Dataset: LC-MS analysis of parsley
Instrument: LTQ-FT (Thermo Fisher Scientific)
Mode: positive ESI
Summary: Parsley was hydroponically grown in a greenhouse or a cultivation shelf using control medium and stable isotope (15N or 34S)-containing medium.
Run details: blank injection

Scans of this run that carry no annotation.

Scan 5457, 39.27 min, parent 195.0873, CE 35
Peak m/z	Height
89.029	6
133.061	6
138.043	100
151.148	5
153.989	4
177.146	9

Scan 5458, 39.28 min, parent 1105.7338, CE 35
Peak m/z	Height
1034.372	100
1038.208	61
1051.676	66
1059.688	17
1065.512	65
1088.068	46

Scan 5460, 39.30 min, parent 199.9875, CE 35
Peak m/z	Height
158.869	100

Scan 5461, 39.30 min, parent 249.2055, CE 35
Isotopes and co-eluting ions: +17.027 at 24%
Peak m/z	Height
100.925	4
114.925	40
116.963	9
173.018	100
174.947	8
193.136	5
231.131	8

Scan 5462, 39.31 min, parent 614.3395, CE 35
Peak m/z	Height
221.215	28
303.235	75
355.141	55
488.963	23
515.816	88
519.296	100
527.775	37
539.534	25
567.861	32
568.547	24
573.123	17
573.733	27
578.490	95
589.719	61
595.993	34

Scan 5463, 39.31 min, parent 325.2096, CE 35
Peak m/z	Height
268.177	50
269.187	100

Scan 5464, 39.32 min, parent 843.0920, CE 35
Peak m/z	Height
623.234	35
687.641	38
740.133	22
754.176	9
757.815	17
775.172	44
797.880	20
798.901	28
806.483	42
811.664	71
815.614	63
819.824	50
821.020	100
824.052	18
827.938	22

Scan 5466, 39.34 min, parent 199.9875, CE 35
Peak m/z	Height
158.864	100

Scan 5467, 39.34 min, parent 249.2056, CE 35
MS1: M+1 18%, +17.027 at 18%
Peak m/z	Height
100.999	7
115.079	32
116.891	11
172.925	100
175.110	9
203.061	5
231.100	8

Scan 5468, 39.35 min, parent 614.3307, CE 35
Peak m/z	Height
456.493	14
505.309	53
521.581	37
524.869	13
535.914	17
540.718	9
549.930	14
554.659	10
567.811	21
569.766	18
572.288	8
572.895	13
576.133	26
577.530	25
578.934	100
586.793	24
588.214	5
588.933	44
592.489	15
593.589	39
596.165	61
597.164	18
598.984	19

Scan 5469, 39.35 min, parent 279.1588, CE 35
Peak m/z	Height
149.001	48
166.881	40
200.856	5
204.858	100
220.993	6
233.171	7
243.163	4
261.151	16

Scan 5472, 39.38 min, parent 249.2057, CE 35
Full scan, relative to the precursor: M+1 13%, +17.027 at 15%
Peak m/z	Height
100.912	6
115.047	32
116.941	16
173.102	100
174.999	10
193.108	6
208.013	4
231.109	15

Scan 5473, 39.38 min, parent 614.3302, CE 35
Peak m/z	Height
283.976	23
322.368	39
357.331	18
377.170	13
444.815	13
484.910	13
509.195	32
513.451	65
534.954	10
556.701	33
558.160	16
568.867	19
569.955	18
570.795	41
572.996	96
576.334	23
578.074	71
586.034	84
587.843	69
595.274	100
596.183	90

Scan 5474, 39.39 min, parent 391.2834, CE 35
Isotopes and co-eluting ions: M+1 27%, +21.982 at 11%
Peak m/z	Height
149.079	100
150.123	31
167.105	36
167.992	11
260.323	12
269.320	12
278.883	11
279.909	14
310.965	7
315.093	10
332.882	6
364.427	4
372.373	11
373.952	22
375.080	26

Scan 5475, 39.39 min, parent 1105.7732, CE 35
Peak m/z	Height
1088.014	100
1091.513	47

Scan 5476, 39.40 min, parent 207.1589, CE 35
Peak m/z	Height
88.936	21
132.915	52
145.108	25
151.009	100
165.097	5
166.051	8
189.071	14

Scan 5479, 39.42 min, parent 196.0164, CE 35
Peak m/z	Height
132.968	4
138.032	100
139.102	15
152.025	5
154.907	87
178.121	6
184.053	4

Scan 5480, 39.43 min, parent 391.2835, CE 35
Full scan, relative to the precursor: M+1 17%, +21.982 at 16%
Peak m/z	Height
148.919	100
150.012	64
166.990	28
168.031	28
261.098	6
280.331	13
322.674	6
329.159	17
334.762	9
345.860	5
350.798	15
361.072	5
365.026	8
368.913	5
370.994	14
373.915	14
374.882	5
383.080	7

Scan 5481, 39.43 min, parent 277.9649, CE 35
Peak m/z	Height
146.923	4
231.196	11
232.007	9
235.186	86
236.855	100
249.936	5
260.152	16

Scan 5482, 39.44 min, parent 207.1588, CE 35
Peak m/z	Height
89.012	19
133.024	57
145.025	28
151.123	100
189.061	10

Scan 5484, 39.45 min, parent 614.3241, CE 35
Peak m/z	Height
463.115	23
489.498	15
511.836	32
543.756	29
568.410	41
571.148	17
572.932	9
578.119	34
584.981	9
589.507	31
593.477	90
595.586	100
596.237	81
598.208	20
599.219	38
602.653	70
605.134	11
605.743	23

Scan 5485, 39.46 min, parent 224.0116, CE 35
Peak m/z	Height
152.026	5
153.144	11
182.923	100
200.830	12
207.206	17
208.151	5

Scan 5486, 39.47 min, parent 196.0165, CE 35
Peak m/z	Height
88.987	5
138.034	100
139.080	23
151.966	7
154.977	71
178.075	6

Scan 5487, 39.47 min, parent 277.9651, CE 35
Peak m/z	Height
192.123	5
197.123	5
232.210	8
235.137	100
236.201	47
237.048	91
248.973	12
258.215	8
259.250	24
260.069	10
261.290	5

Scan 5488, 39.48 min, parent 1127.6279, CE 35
Peak m/z	Height
748.695	100
1003.948	21
1076.614	58
1109.577	77

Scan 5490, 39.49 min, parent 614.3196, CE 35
Peak m/z	Height
327.242	18
490.014	39
509.439	42
518.097	23
570.070	21
572.998	18
577.995	11
588.450	100
595.724	32
596.834	39
597.925	26
604.125	13

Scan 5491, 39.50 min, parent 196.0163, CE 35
Peak m/z	Height
138.025	100
139.107	18
151.050	7
154.840	89
178.055	8

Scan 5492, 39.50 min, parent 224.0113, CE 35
Peak m/z	Height
152.181	7
153.026	8
182.975	100
200.895	6
207.151	13
208.080	7

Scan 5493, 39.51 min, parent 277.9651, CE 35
Peak m/z	Height
190.041	5
230.914	11
232.061	6
235.139	80
236.159	16
237.054	100
248.981	6
258.984	4
259.999	9

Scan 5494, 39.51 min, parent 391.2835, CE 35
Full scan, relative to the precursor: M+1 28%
Peak m/z	Height
149.071	98
150.010	100
166.914	35
167.992	20
221.064	6
252.032	10
259.796	5
279.106	49
279.768	24
306.806	5
310.941	10
328.912	13
336.187	4
338.304	7
347.304	10
347.965	6
348.730	5
357.041	4
366.724	6
368.362	9
374.127	63
375.288	12

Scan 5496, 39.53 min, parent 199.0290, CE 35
Peak m/z	Height
69.027	9
79.061	5
80.923	10
83.047	19
92.951	7
95.061	8
97.016	19
100.061	6
106.926	10
111.036	14
114.008	5
121.037	9
125.066	4
128.123	4
156.117	4
158.004	100
181.076	5

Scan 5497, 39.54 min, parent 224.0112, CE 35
Peak m/z	Height
152.059	5
152.988	5
182.845	100
205.089	6
207.212	11

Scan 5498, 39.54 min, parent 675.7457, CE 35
Peak m/z	Height
338.199	44
568.610	12
589.760	16
610.918	13
628.776	31
629.773	18
631.054	26
632.189	28
634.262	44
638.081	61
639.126	61
644.262	62
646.164	83
649.447	13
656.916	100
657.963	67
658.584	28

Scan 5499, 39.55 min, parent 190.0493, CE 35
Peak m/z	Height
134.079	7
144.959	6
147.128	8
149.066	100
171.987	41
173.062	4

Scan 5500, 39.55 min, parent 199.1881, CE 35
Peak m/z	Height
111.049	5
157.905	100
181.026	4

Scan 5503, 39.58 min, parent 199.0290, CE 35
Peak m/z	Height
69.002	13
71.998	4
79.038	5
81.100	9
83.067	20
92.977	9
95.082	10
97.032	21
99.944	9
106.946	14
110.921	14
113.872	6
121.039	13
125.070	7
128.021	6
158.017	100
181.104	4

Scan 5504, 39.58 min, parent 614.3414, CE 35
Peak m/z	Height
243.079	6
357.229	50
501.906	7
519.070	14
533.280	11
537.032	16
556.916	7
573.005	12
577.845	10
586.812	24
588.827	5
591.261	60
595.987	100
596.965	8
609.245	7

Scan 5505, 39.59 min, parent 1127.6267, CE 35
Peak m/z	Height
573.280	22
694.357	100
1021.446	58
1048.518	59

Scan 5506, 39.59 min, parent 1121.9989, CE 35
Peak m/z	Height
765.819	6
767.013	9
778.182	13
878.348	18
879.263	8
890.208	12
970.267	6
990.161	100
990.984	7
1080.703	4

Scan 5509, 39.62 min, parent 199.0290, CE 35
Peak m/z	Height
68.987	8
81.113	8
82.905	17
93.024	8
94.992	10
97.072	16
100.112	5
106.986	10
111.052	11
114.039	7
121.069	12
128.035	5
157.904	100
181.122	6

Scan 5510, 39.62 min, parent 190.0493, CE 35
Peak m/z	Height
149.037	100
171.963	21

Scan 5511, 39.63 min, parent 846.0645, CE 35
Peak m/z	Height
627.386	33
735.837	26
739.732	30
747.898	20
784.803	47
799.945	96
802.620	16
810.207	28
811.058	41
815.747	26
818.428	65
827.794	28
828.554	100

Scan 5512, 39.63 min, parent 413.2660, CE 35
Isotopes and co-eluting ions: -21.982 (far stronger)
Peak m/z	Height
295.137	5
300.088	5
301.310	99
310.340	8
336.912	16
339.237	4
357.994	8
369.388	8
371.976	12
372.966	33
377.247	6
379.896	5
385.149	18
389.966	6
395.280	100
396.076	4
403.797	8

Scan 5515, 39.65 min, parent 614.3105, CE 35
Peak m/z	Height
400.219	15
513.043	49
530.966	30
549.830	70
552.924	36
555.397	16
568.218	39
569.789	100
572.525	53
576.216	15
579.218	6
586.625	24
587.673	21
595.910	48
597.233	48
597.870	9
601.602	18
611.777	16

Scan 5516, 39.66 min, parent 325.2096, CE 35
Peak m/z	Height
268.225	69
269.205	100

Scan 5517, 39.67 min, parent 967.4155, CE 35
Peak m/z	Height
526.146	54
868.424	73
895.577	31
903.141	46
911.913	17
920.830	81
923.721	54
925.029	33
928.371	17
932.324	47
939.865	24
948.679	83
949.667	100
950.470	49
952.171	74

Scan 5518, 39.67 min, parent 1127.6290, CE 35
Peak m/z	Height
1068.260	100
1069.514	91
1083.534	60
1109.843	13

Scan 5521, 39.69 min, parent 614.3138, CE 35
Peak m/z	Height
321.138	8
377.218	6
497.079	17
514.447	11
516.534	12
518.853	14
537.860	12
539.440	5
542.490	6
545.270	4
567.544	8
569.384	24
570.989	56
572.852	20
575.994	18
585.476	20
589.083	20
593.033	23
596.098	100
597.259	33
604.877	8

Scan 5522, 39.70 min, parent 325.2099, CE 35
Peak m/z	Height
268.241	65
269.200	100

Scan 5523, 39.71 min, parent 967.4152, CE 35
Peak m/z	Height
598.634	34
610.926	34
852.057	38
852.777	31
874.641	31
887.324	20
921.124	25
931.156	43
931.873	34
948.924	32
950.238	100

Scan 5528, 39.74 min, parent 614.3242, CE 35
Peak m/z	Height
257.142	7
311.177	9
312.137	8
355.039	12
424.173	13
433.113	28
498.074	20
517.951	12
520.983	8
534.787	7
559.076	83
560.631	8
568.158	9
571.817	9
577.978	34
579.126	11
585.197	48
586.236	30
596.020	100
596.931	43
598.633	21
599.481	21
604.694	46
